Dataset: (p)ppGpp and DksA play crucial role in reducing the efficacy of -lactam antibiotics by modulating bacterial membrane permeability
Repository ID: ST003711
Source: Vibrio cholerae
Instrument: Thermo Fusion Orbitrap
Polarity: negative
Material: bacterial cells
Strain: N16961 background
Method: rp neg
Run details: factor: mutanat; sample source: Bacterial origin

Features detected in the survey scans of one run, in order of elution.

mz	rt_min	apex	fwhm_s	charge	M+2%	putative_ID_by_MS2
540.9918	9.65	4.9e4	46	-	-
551.0323	9.65	4.7e4	45	-	-
583.0386	9.65	4.7e4	37	-	-
565.0114	9.65	4.0e4	52	-	-
464.9979	9.65	3.9e4	48	-	-
605.0043	9.68	6.6e4	37	-	-
669.0168	9.68	4.7e4	36	-	-
535.0012	9.68	4.6e4	48	-	-
502.9950	9.68	4.3e4	48	-	-
581.0229	9.68	4.1e4	45	-	-
194.0823	9.71	9.2e5	5	-	-	C10H12NO3-
599.0136	9.71	4.6e4	41	-	-
683.0324	9.71	4.0e4	34	-	-
291.1604	9.74	1.8e5	5	-	-	C17H23O4-
454.9937	9.74	4.1e4	32	-	-
622.9949	9.74	3.9e4	37	-	-
567.0073	9.77	4.8e4	39	-	-
390.9811	9.77	4.8e4	21	-	-
655.0012	9.77	4.1e4	37	-	-
266.1036	9.92	2.0e5	5	-	-
717.4717	9.95	5.2e4	61	1	-	C38H70O10P-
215.1653	9.98	2.8e5	5	-	-
233.1548	10.04	4.1e5	7	-	-
295.1375	10.04	6.9e4	16	1	-
645.4505	10.07	8.3e4	62	1	-	PA 32:1, C35H67O8P [M-H]-
485.2829	10.07	5.0e4	16	1	-
850.4831	10.10	6.9e4	34	1	-
283.1375	10.13	1.5e5	11	1	-	C15H23O3S-
313.2386	10.13	1.0e5	7	-	-
293.1796	10.13	7.1e4	11	-	-	C14H29O4S-
782.4957	10.16	2.3e5	30	1	-	C40H74NNaO10P-
744.5555	10.16	7.3e4	55	1	-
787.4748	10.16	4.8e4	43	1	-
714.5083	10.19	2.6e6	37	1	-
422.2316	10.19	6.1e4	12	-	-	LPE 14:1, C19H38NO7P [M-H]-
241.1810	10.22	2.0e5	7	-	-	C14H25O3-
721.5023	10.22	5.1e4	44	1	-
632.4301	10.22	4.0e4	20	1	-
265.1481	10.30	2.4e7	9	1	4
333.1354	10.30	4.7e5	9	1	4
350.1255	10.30	1.1e5	9	-	-
401.1228	10.30	8.0e4	9	-	-
307.1586	10.33	8.7e4	7	-	-
424.2471	10.39	6.0e5	7	-	-
250.1450	10.39	2.2e5	5	-	-
309.1532	10.39	1.5e5	20	1	-
297.1532	10.42	1.3e7	11	1	4	C16H25O3S-
365.1405	10.42	3.4e5	11	1	5	C17H26NaO5S-
433.1279	10.42	6.2e4	11	1	-
276.1607	10.45	4.1e5	5	-	-
678.4718	10.51	1.9e5	14	1	8	C35H69NO9P-
267.1967	10.51	5.1e4	11	-	-
450.2628	10.54	3.5e6	12	1	3
745.5027	10.54	7.5e5	52	1	-	PG 34:2, C40H75O10P [M-H]-
518.2501	10.54	2.3e5	7	1	-
511.3043	10.54	8.8e4	11	1	-	LPG 18:0, C24H49O9P [M-H]-
297.2436	10.54	7.5e4	7	-	-
455.2417	10.54	7.1e4	7	-	-
586.2377	10.54	4.2e4	7	-	-
716.5239	10.57	7.9e5	43	1	9	PE 34:1, C39H76NO8P [M-H]-
309.1745	10.60	2.9e6	9	1	-
473.2827	10.60	1.7e5	11	1	4
690.4984	10.60	1.0e5	35	1	-
756.4802	10.60	8.9e4	37	1	10
671.4661	10.60	6.8e4	44	1	-	PA 34:2, C37H69O8P [M-H]-
784.5120	10.60	6.6e4	25	1	-
377.1617	10.60	6.1e4	5	-	-
269.2124	10.66	2.5e6	5	1	-
323.1686	10.66	1.5e5	20	1	-	C18H27O3S-
337.1998	10.66	1.2e5	5	-	-	C17H30NaO5-
279.1637	10.66	8.5e4	9	-	-
321.1741	10.66	6.2e4	9	-	-
379.1561	10.72	3.4e5	14	1	4	C18H28NaO5S-
311.1688	10.75	2.4e7	12	1	4	C17H27O3S-
275.1688	10.75	3.8e5	11	1	4	C14H27O3S-
393.2778	10.75	6.6e4	7	-	-
353.2004	10.78	9.6e5	7	1	4
362.2466	10.78	3.1e5	5	1	-	C18H37NO4P-
688.4925	10.87	1.3e6	39	1	-
397.2266	10.87	4.6e5	9	1	-
421.2267	10.90	1.7e6	9	1	4
686.4768	10.90	1.7e6	14	1	-
481.2573	10.90	6.6e5	9	1	3	LPG 16:1, C22H43O9P [M-H]-
754.4644	10.90	7.8e4	18	1	-
407.2206	10.90	5.8e4	7	1	-
695.4779	10.90	4.0e4	55	1	-
662.4770	10.96	2.8e6	16	1	8	PE 30:0, C35H70NO8P [M-H]-
441.2529	10.96	1.7e5	7	1	-
730.4644	10.96	1.4e5	16	1	10	C36H70NNaO10P-
693.4714	10.99	4.7e5	49	1	-
485.2791	11.01	6.4e4	9	1	-	C22H45O9S-
293.1794	11.04	5.5e6	7	1	4	C14H29O4S-
478.2939	11.04	4.4e5	7	1	-	LPE 18:1, C23H46NO7P [M-H]-
337.1843	11.04	4.7e4	26	1	-
452.2784	11.07	5.1e6	7	1	3
271.2280	11.07	2.3e5	7	-	-
520.2657	11.07	1.7e5	7	-	-
403.3066	11.10	7.7e4	7	1	-
393.2777	11.10	4.4e4	7	-	-
325.1845	11.13	1.8e7	16	1	5	C18H29O3S-
